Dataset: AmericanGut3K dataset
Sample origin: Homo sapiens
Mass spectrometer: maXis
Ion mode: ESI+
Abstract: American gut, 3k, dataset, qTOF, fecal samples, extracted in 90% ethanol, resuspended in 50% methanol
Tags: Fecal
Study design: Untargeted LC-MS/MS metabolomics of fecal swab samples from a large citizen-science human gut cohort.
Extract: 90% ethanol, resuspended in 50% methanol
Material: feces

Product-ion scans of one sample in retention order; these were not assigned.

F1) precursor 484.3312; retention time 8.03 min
482.3598	4
482.2676	4
481.3517	10
481.2604	4
464.3934	4
365.7685	3
313.3058	5
312.2969	18
311.2943	100
283.1836	3
267.2749	12
188.1053	3
177.1153	5
171.1420	4
166.0899	5
153.1028	2
142.0602	3
133.0875	10
125.1257	3
124.1215	2
117.0930	5
107.0718	4
97.1019	5
95.0849	3
89.0591	10
87.0473	3
85.1001	4
81.0712	7

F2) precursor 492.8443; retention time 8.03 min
484.8275	4
459.3040	4
351.2129	5
312.2993	22
311.2950	100
284.2684	3
283.2649	8
268.2737	4
267.2724	5
265.1653	2
227.2033	6
210.1191	4
190.7830	3
188.0964	3
177.1150	8
175.1009	5
171.1365	4
144.0789	3
143.1056	3
134.0882	3
133.0849	16
132.0730	2
115.1092	2
102.0683	3
96.1131	3
89.0578	13
81.0671	3
80.0562	2

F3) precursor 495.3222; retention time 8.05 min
495.3252	100
493.3945	6
493.3221	3
492.8597	3
484.3269	5
459.2797	3
372.2345	2
313.3020	6
312.3002	29
311.2934	85
311.2433	3
267.2705	2
219.2021	2
210.1172	7
205.1027	3
199.1663	4
188.1520	3
188.1032	2
177.1145	5
175.1436	2
172.1376	3
170.1364	3
166.0898	3
155.1013	3
144.0767	2
133.0863	18
96.0866	2
89.0584	13

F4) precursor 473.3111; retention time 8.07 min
473.3068	100
471.3341	12
470.8040	5
470.3470	6
470.2921	6
441.3336	4
439.3259	5
419.2247	6
395.3370	5
342.2482	5
313.2998	13
312.2959	22
311.2945	62
284.2574	5
284.1448	8
283.2731	4
215.1712	4
215.1311	7
208.2210	5
199.0989	6
194.0704	5
177.1125	10
175.0986	4
133.0878	21
117.0895	9
89.0551	7
87.0418	21
80.0540	5

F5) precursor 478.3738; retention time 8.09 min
478.3797	5
476.2794	3
475.4229	3
463.3989	6
461.3603	3
446.3226	3
436.3268	3
434.7479	3
433.3477	6
430.3082	2
364.1882	3
339.0914	3
312.2874	7
311.3011	8
309.2787	4
285.2714	7
284.2695	23
283.2639	100
223.1250	3
195.1267	4
183.1681	4
179.0746	3
136.0811	7
133.0868	6
123.1083	2
111.1080	3
105.0348	3
89.0599	3

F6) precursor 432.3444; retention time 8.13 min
432.3484	10
415.2670	2
313.3044	4
312.2983	38
311.2955	100
311.2490	3
283.2649	5
267.0915	2
263.7903	3
229.0059	5
217.0049	2
207.0135	2
166.0857	36
165.0867	7
131.0910	3
120.0801	33
109.1034	2
108.0758	2
98.9832	6
90.0564	2
85.1028	2

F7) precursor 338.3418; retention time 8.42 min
338.3443	100
336.3455	6
322.3230	8
321.3190	10
297.2960	4
270.2683	6
269.2322	4
229.2323	4
227.1718	5
219.2115	4
218.1618	4
212.1961	5
211.2094	6
181.0973	4
174.0733	6
169.1913	5
135.1173	5
128.1047	7
127.1479	6
125.0922	6
123.0759	6
115.0535	5
111.1177	5
107.0719	7
100.0722	4
97.0651	5
85.1016	4
81.0627	4

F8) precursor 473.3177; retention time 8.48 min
473.3139	85
471.8103	4
471.3397	15
470.3615	4
457.8504	4
419.2565	4
418.2577	20
417.2548	67
411.3494	5
366.7476	5
363.2016	3
362.1966	17
361.1934	100
351.3317	4
311.2850	3
306.1320	6
305.1284	33
291.3062	5
283.2652	5
250.0664	7
249.0662	43
233.1057	4
208.1796	3
173.0351	7
173.0055	3
167.1729	3
147.1193	4
103.0364	3

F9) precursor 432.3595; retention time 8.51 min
432.3592	75
414.3456	7
393.2989	4
283.2612	6
228.9980	7
217.0032	3
204.1083	3
203.1064	4
192.1078	15
191.1063	100
189.0911	10
173.0910	3
165.0878	6
164.0842	33
164.0419	3
163.1111	3
153.0842	3
152.0807	18
151.0748	19
150.0701	3
135.0777	4
124.1166	3
123.1140	5
116.9956	3
109.0985	4
98.9835	19
83.0850	3
81.0699	4

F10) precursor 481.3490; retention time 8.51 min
481.3499	100
479.4478	2
479.3647	4
478.4409	3
478.3557	2
465.3852	3
460.4280	2
460.3950	2
367.3365	3
335.2507	2
331.2583	2
304.2785	3
275.2175	3
269.1755	3
247.2093	3
226.2145	2
202.1557	3
199.1910	2
165.1656	6
159.1214	2
153.1217	2
148.0671	2
147.0671	2
112.0760	3
103.0378	4
95.0833	2
87.0425	2
86.0967	2

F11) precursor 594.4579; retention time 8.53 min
594.4581	43
549.4345	2
313.3003	3
312.2969	24
311.2948	100
310.3097	4

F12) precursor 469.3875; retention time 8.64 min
469.3855	100
467.4967	1
467.4504	1
467.3341	26
466.5082	1
465.1825	1
453.3619	1
449.4085	2
424.3333	1
418.2861	1
410.3779	1
407.2501	1
374.3864	1
350.1690	1
317.7549	1
282.2777	1
279.2054	1
263.7684	1
261.1913	1
250.1566	1
196.1223	1
187.0277	1
159.1172	1
149.1315	1
131.0851	1
111.0459	1
109.0993	1
98.9877	1

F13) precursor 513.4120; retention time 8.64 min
513.4139	100
511.3602	44
511.2245	1
510.3977	1
497.4716	1
477.4597	1
468.4513	1
465.3722	1
419.2429	1
283.1218	1
249.2037	1
224.2384	1
201.0561	1
195.1529	1
175.1321	1
157.1206	1
153.1231	1
117.0897	1

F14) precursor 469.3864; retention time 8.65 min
469.3861	100
467.7959	1
467.5357	1
467.3323	19
467.2467	1
466.4193	1
461.2533	1
449.4003	2
437.9588	1
354.9922	1
354.3403	1
348.3350	1
335.0422	1
329.1557	1
327.3134	1
294.2970	1
291.1960	1
284.8126	1
284.1791	1
265.1846	1
240.1456	1
234.1418	1
231.2050	1
171.1158	1
133.0850	1
125.0980	1
111.1184	1
99.1124	1

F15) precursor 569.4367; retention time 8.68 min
567.4178	44
566.4106	36
477.3694	26
429.2824	29
408.3736	23
371.2537	32
369.2554	23
300.2905	23
282.2744	21
272.1982	26
269.7169	31
261.2021	24
250.2551	21
249.2057	20
243.1804	19
241.2005	23
233.1774	30
231.1985	29
227.2037	35
214.1575	79
199.1422	29
195.1161	20
185.1323	59
173.1534	100
154.8834	21
117.0860	57
115.1110	76
81.0313	49

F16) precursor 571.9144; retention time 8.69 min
570.4144	45
569.4016	100
563.3788	14
557.4574	13
550.5104	17
347.2831	22
309.2806	46
289.2386	13
271.2049	28
243.1719	16
241.1910	13
233.1770	34
231.1944	18
227.2053	34
214.1559	27
200.1214	18
187.1471	20
185.1337	43
175.1395	25
174.1536	13
173.1528	90
157.1248	15
117.0917	24
115.1122	32
115.0757	15
99.0417	14
87.0447	15
81.0298	28

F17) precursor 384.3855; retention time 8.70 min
384.3809	100
381.3487	5
368.3610	6
368.2794	5
367.3544	7
366.3747	11
342.2032	5
339.3489	5
338.3556	8
284.2202	5
262.1727	5
231.1777	8
216.9100	7
214.1367	7
187.1582	7
177.1577	5
171.1110	5
169.0979	5
163.0753	6
143.1205	5
125.0759	7
123.1169	7
119.0837	5
118.0907	7
115.0753	5
109.1005	7
85.1038	8
83.0861	8

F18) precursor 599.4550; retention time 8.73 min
599.4490	100
597.4214	1
596.4241	3
596.3740	2
595.8721	2
341.3356	2
315.2543	2
299.2468	2
298.2448	2
297.2495	1
291.1725	1
287.1464	2
280.2321	1
279.2311	7
255.2324	2
228.2045	4
227.2009	13
177.1135	2
173.1494	2
173.0198	1
154.0960	1
137.1355	1
133.0873	1
123.1141	1
109.0984	2
97.1030	2
95.0868	2
87.0417	2

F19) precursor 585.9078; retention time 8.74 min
585.9089	31
584.3632	3
583.9231	6
583.4742	4
583.4078	9
582.9111	16
582.4127	6
575.4176	8
567.4902	8
564.5276	4
549.4847	6
346.3773	5
309.2737	6
257.1752	3
256.2298	3
255.2354	10
254.1098	4
229.2031	4
228.2082	13
227.2016	100
199.1679	6
195.1468	3
175.0946	4
173.1153	3
133.0861	7
131.0770	3
123.1199	6
111.1142	3

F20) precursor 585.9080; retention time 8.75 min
585.9100	35
583.9064	7
583.4064	12
582.9084	11
582.4037	7
582.3708	5
568.5159	4
567.5060	7
550.4942	5
549.4910	7
525.4226	9
405.3745	4
385.2177	5
345.3591	6
310.2885	5
309.2725	5
279.1818	4
255.2314	6
228.2046	14
227.2007	100
219.2101	5
199.1667	4
184.1639	5
183.1770	7
117.0857	5
95.0874	9
87.0445	5
79.0549	4

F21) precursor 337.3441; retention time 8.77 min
337.3406	100
321.3018	4
319.2402	4
307.2670	4
303.7302	6
294.3112	4
268.3011	4
266.2544	4
256.1666	6
253.1105	3
225.1252	4
218.8681	5
185.1310	4
158.1261	4
157.0643	4
135.1155	3
128.1072	4
123.1175	5
115.9321	4
114.0906	4
109.0984	6
95.0860	9
95.0594	6
85.1031	11
81.0680	10

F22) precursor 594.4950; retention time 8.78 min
594.4960	21
591.4126	4
591.3712	2
578.4688	6
577.4714	15
575.4770	3
477.4169	3
463.3730	2
341.3375	4
340.3297	24
339.3259	100
339.2704	5
339.2442	3
337.2755	3
312.2997	4
311.3021	7
310.3123	16
297.2391	2
293.2629	2
279.2346	3
227.2156	3
227.2000	2
177.1084	4
133.0867	3
117.0910	2
95.0856	3
87.0480	3
83.0871	2

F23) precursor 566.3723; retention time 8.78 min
566.3786	100
564.4013	14
563.8917	7
563.4493	4
563.3728	8
559.1924	4
547.3887	3
465.4106	4
454.2892	4
311.2950	8
310.3138	11
309.3264	3
299.3072	3
295.2121	3
283.2604	6
282.2806	4
279.1882	3
255.2343	4
250.2583	3
245.1792	3
228.2030	16
227.2003	78
222.1285	3
191.8024	4
145.1056	3
123.1117	4
87.0421	8
85.1007	4

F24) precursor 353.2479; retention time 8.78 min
353.2446	100
345.1735	17
335.2081	13
333.3496	17
290.8295	11
284.2951	49
252.1914	12
249.1847	10
243.1780	16
215.0831	9
213.1624	10
211.1476	15
205.1325	12
197.1317	12
183.1362	12
169.0964	11
159.1142	9
157.0960	17
147.1150	16
145.1020	34
143.0838	9
142.0771	20
141.0696	13
126.1368	15
107.0862	20
97.1045	14
95.0834	15
83.0817	13

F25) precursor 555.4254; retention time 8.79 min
555.4241	100
553.4102	3
552.5095	1
552.3956	3
535.4414	1
520.4902	1
411.3568	1
354.2502	1
341.3294	1
340.3314	1
327.1944	1
303.3077	1
255.2260	1
228.2066	1
227.2018	11
221.1375	1
213.1521	1
199.1679	1
188.1002	1
183.1746	1
180.1834	1
173.1271	1
165.1606	1
153.1608	1
123.1177	1
115.1157	1
89.0609	1
87.0435	2

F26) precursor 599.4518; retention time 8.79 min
599.4494	81
597.4348	100
173.1538	2

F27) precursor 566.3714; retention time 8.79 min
566.3740	100
564.3906	17
563.8979	19
563.4260	4
563.3725	5
549.4872	5
534.5351	5
521.4565	4
441.2809	4
428.3750	4
325.3158	4
311.2955	12
311.2679	5
310.3095	20
309.3324	5
300.3160	4
282.2797	8
273.1859	4
265.2155	4
255.2352	5
228.2056	12
227.1994	59
199.1691	8
175.1327	4
117.0976	6
117.0529	9
91.0337	4
83.0848	4

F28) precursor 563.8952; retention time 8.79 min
563.8973	14
561.5434	5
561.5091	7
561.3960	9
561.3365	24
560.2992	4
559.8132	6
549.5111	6
547.3386	4
515.3196	5
431.3797	5
421.2403	5
377.2378	5
314.2773	5
311.2943	11
310.3113	13
283.2669	5
282.2783	7
281.2902	6
255.2363	10
228.2039	13
227.2010	100
199.1693	7
199.1297	7
183.1828	8
146.1131	4
131.0832	4
111.1163	7

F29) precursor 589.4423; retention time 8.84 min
586.4401	4
575.4612	5
256.2358	5
255.2316	67
228.2050	11
227.2007	94
200.1720	8
199.1695	100
175.1276	5
173.1528	6
172.1454	4
171.1374	57
117.0900	8
115.1107	8
87.0407	3

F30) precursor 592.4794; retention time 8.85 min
592.4796	92
575.4507	8
340.3222	2
339.3256	3
312.3044	3
311.2934	10
310.3104	7
291.2185	3
256.2345	17
255.2327	91
255.1885	3
233.1758	5
228.2033	18
227.2004	95
200.1712	10
199.1694	100
175.1319	4
173.1498	7
172.1386	4
171.1375	84
117.0888	8
115.1118	3
109.1013	2
87.0459	2

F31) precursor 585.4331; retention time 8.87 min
585.4349	100
583.4637	7
583.4141	16
582.5531	7
582.4093	4
566.5096	5
548.8276	4
525.4091	5
407.3556	4
345.3461	4
245.1343	4
233.1774	4
227.1947	7
215.1317	6
205.1941	4
201.9635	5
175.1323	10
173.1510	5
166.0978	5
158.1147	4
148.1188	4
135.1178	5
131.0972	7
117.0909	13
109.1001	5
95.0841	5
87.0424	6
86.0585	8

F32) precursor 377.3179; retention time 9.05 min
377.3213	100
357.2840	10
340.2672	7
339.2692	6
335.2712	8
334.2619	6
332.1939	9
321.3118	7
307.2351	7
293.2261	7
283.2484	7
279.2088	10
263.9588	9
253.1863	17
252.1825	32
251.1758	16
234.1327	10
209.1313	7
199.1479	15
195.1161	10
187.1431	6
183.1190	16
182.1054	8
155.0818	16
133.0916	11
125.1330	29
109.1023	12
83.0840	9

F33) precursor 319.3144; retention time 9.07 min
319.3099	100
304.2920	3
301.2140	4
285.2126	3
255.1003	3
183.0486	3
152.0826	3
135.0916	3
124.0961	3
123.0922	14
122.0831	2
82.9422	4

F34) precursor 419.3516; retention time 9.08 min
419.3537	81
417.4147	4
417.3806	7
417.3345	10
417.2476	6
399.3026	7
387.2062	7
369.3506	4
337.2765	5
332.2464	4
298.0343	6
285.8285	9
193.0826	5
190.1599	4
189.1554	7
183.1701	6
153.0548	100

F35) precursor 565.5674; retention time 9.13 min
565.5696	100
563.4551	4
563.3728	15
562.4874	10
562.4477	5
562.3391	9
527.4247	5
454.3106	4
327.3429	11
325.3170	4
312.3065	4
311.2955	23
311.2145	4
310.3103	42
309.3276	14
300.2971	4
299.3085	18
283.3148	5
282.2831	42
281.2947	7
279.2338	10
269.2463	5
255.2299	6
244.1681	7
233.1680	4
186.1289	5
117.0905	18
111.0798	4

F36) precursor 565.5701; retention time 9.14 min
565.5688	89
563.3787	5
563.3342	6
525.3969	4
496.3304	4
409.7692	6
328.3383	10
327.3340	14
327.2743	5
324.2861	4
313.7236	4
313.2623	4
311.3134	22
310.3094	73
309.3239	11
299.3036	19
283.2722	6
282.2797	100
281.2942	19
280.2341	7
262.0822	7
247.2445	4
246.0583	4
175.1337	9
169.1552	4
135.0791	6
117.0877	4
109.0669	6

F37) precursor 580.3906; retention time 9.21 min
580.3874	100
578.4466	11
577.9072	17
577.4857	27
564.5292	15
562.4993	14
559.4705	28
543.4750	11
480.3180	12
465.2967	11
312.2983	11
295.2212	14
284.3038	12
282.2770	26
279.2294	28
277.2146	11
259.2081	20
257.2424	12
255.2389	30
255.2109	12
233.1698	11
227.1997	51
163.1463	13
149.1311	15
149.0235	15
146.1124	12
139.1450	11
117.0923	17

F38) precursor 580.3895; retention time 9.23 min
580.3857	100
578.4052	12
577.9130	24
569.9061	9
565.3964	7
562.3953	10
561.4805	23
523.2805	8
324.2813	8
302.2090	13
283.2619	7
283.1779	9
282.2810	10
264.2587	8
263.2411	16
255.2304	41
252.2662	8
227.2016	18
219.1792	8
215.1435	14
200.1345	7
184.1314	7
133.0900	7
131.0874	7
121.0988	19
117.0964	10
116.0817	8
114.1363	8

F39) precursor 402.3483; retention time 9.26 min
402.3499	100
400.3966	1
400.3061	1
386.3470	1
384.9734	1
361.2095	1
359.2964	1
276.2045	1
206.1336	1
202.1738	1
191.1043	3
178.0920	2
177.0911	13
163.0734	4
162.0701	1
151.0745	2
150.0664	5
149.1001	1
149.0611	1
138.0645	13
137.0588	25
136.0518	4
131.0854	1
121.0629	2
110.0662	1
97.1008	2
85.0983	1
83.0839	1

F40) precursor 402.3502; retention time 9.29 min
402.3498	100
400.3669	1
400.3150	1
388.4636	1
373.3088	1
371.7235	1
248.1631	1
210.9951	1
191.1063	3
179.0960	1
178.0929	2
177.0909	20
165.0807	1
163.0760	2
161.0426	1
159.0788	1
151.0711	1
150.0670	4
149.0998	2
140.0706	1
138.0663	9
137.0591	12
136.0512	9
125.1330	1
124.0484	1
121.0639	2
93.0336	1
83.0851	2

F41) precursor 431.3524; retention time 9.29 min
431.3544	100
429.3760	51
429.3154	6
429.2774	8
414.3066	6
411.3655	5
403.3594	5
285.2265	6
248.1732	5
235.1314	6
221.1150	9
207.1026	8
203.1040	13
202.0962	4
193.0816	7
192.0727	6
189.0947	5
179.0677	11
177.1280	4
177.0974	7
167.0696	40
165.0919	53
165.0568	8
151.0731	10
147.0824	5
123.1132	9
98.9835	30
95.0845	5

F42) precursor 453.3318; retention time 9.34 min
453.3357	100
451.3964	17
451.3564	4
451.2122	4
436.4078	3
435.3489	3
434.2975	6
433.0968	5
392.2578	5
391.2964	5
285.1801	4
278.2856	4
265.1999	7
216.1778	5
211.1450	6
197.1367	5
188.0359	10
187.0388	60
178.1174	3
175.1158	6
169.1032	3
149.1300	4
144.0988	5
143.1718	5
133.0862	10
109.0992	5
98.9840	5
94.9424	4

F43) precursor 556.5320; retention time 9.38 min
556.5325	69
554.5582	8
554.5153	5
554.4200	19
553.4887	5
540.5307	5
539.5268	19
538.5229	48
536.5222	6
535.4821	6
521.5174	7
520.5125	11
312.2900	7
302.3186	5
284.2611	10
283.2615	9
270.2791	27
268.2594	8
255.2322	9
253.2745	9
252.2701	10
228.1993	6
227.2010	100
226.2485	5
199.1352	6
171.1362	12
143.1088	6
123.1199	4

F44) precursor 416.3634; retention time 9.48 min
416.3628	88
414.3933	6
414.3032	17
322.2556	4
318.2094	3
219.1227	4
201.1664	5
192.1872	3
191.1040	19
181.1008	4
177.0914	5
173.0957	8
164.0857	6
163.1481	5
163.0747	3
161.1292	3
152.0785	6
151.0749	100
150.0677	4
146.1079	4
145.0953	7
136.1212	5
127.1456	4
111.0429	3
109.0986	5
95.0856	3
79.0516	5
76.0337	3

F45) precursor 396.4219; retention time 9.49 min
396.4190	100
394.3351	15
393.3982	10
379.3094	11
377.1068	5
326.3495	7
284.2374	6
197.1384	5
185.1336	7
172.1688	8
159.1156	9
149.1331	9
127.1467	10
122.0660	9

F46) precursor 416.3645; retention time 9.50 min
416.3645	100
414.2991	6
205.1242	6
192.1144	3
191.1080	11
187.1092	1
178.0968	1
177.0898	5
176.0833	2
165.0924	2
163.1120	1
153.0838	1
152.0794	11
151.0749	58
150.0667	8
145.1028	1
123.0766	2
122.0728	1
119.0815	1

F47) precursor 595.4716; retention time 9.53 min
595.4746	100
593.6032	7
593.4858	9
348.7635	7
317.9019	10
312.3038	9
310.3102	14
309.3296	10
282.2254	12
271.2061	9
244.1724	14
227.2006	13
215.1470	25
175.1313	11
161.1332	11
145.0976	10
121.1016	11
119.0881	10
117.0930	39
115.0731	13
111.0791	12
100.0849	7
99.0817	7
97.0658	7
91.0570	11
87.0417	9
82.0332	8
79.0529	7

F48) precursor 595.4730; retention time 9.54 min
595.4703	100
593.6055	13
577.5721	6
559.5425	5
398.2708	5
371.2411	5
350.2606	7
317.2820	7
312.3124	6
310.3122	23
298.2755	6
283.2633	5
273.1964	6
241.1694	6
233.1730	23
215.1403	12
201.8077	5
186.1201	11
175.1316	9
166.1244	6
147.1156	18
146.1166	8
137.0983	5
117.0926	51
109.0991	6
99.0786	8
95.0828	7
77.0597	8

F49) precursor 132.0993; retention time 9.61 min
132.1019	37
87.7227	3
87.5797	4
87.1000	12
86.0962	100

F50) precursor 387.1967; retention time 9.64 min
387.2024	100
385.3363	7
385.2959	12
385.2560	31
384.8278	7
371.3275	6
371.2274	11
368.2943	9
342.1964	8
341.1938	12
339.3503	6
338.3475	6
312.3326	10
312.2792	5
255.2277	7
251.0448	7
245.1753	5
219.1693	12
183.1024	7
109.0658	10
95.0861	8

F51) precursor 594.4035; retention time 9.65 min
594.4069	100
592.4281	9
592.3672	12
592.0132	8
577.4977	7
569.6033	8
477.4205	6
474.4339	7
363.9897	8
339.3021	8
313.2786	17
313.2090	7
311.2984	9
311.2767	7
310.3110	7
309.3463	10
309.1883	7
283.2651	36
255.2311	7
253.3035	6
229.1300	9
227.1988	9
209.1297	9
183.1141	11
134.0950	8
121.0896	7
99.0844	7
85.0991	6
